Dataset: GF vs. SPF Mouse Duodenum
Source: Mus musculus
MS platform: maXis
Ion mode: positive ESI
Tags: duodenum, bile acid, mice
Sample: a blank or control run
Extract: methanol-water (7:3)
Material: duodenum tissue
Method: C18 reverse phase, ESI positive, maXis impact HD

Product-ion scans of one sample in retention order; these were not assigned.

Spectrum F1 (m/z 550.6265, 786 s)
masses = [119.096, 172.964, 175.067, 178.994, 235.239, 249.071, 304.150, 345.205, 417.236, 550.626]
heights = [112, 90, 124, 159, 93, 88, 83, 84, 88, 999]

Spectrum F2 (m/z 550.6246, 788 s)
masses = [89.069, 90.982, 158.194, 184.990, 204.937, 336.049, 482.258, 530.363, 534.611, 550.624]
heights = [191, 164, 157, 152, 166, 164, 176, 206, 154, 999]

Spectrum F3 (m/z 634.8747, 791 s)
masses = [90.983, 117.094, 154.044, 158.967, 167.140, 224.017, 226.952, 294.940, 458.475, 591.124]
heights = [143, 135, 133, 318, 133, 179, 999, 194, 145, 135]

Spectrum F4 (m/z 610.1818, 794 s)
masses = [200.950, 221.086, 239.094, 285.013, 299.060, 300.064, 355.070, 356.068, 357.063, 416.035]
heights = [167, 216, 193, 340, 184, 149, 999, 232, 272, 144]

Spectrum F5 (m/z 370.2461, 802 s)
masses = [83.066, 124.091, 149.084, 172.085, 230.141, 255.122, 268.260, 269.267, 271.166, 324.325]
heights = [92, 999, 107, 90, 106, 136, 164, 169, 112, 92]
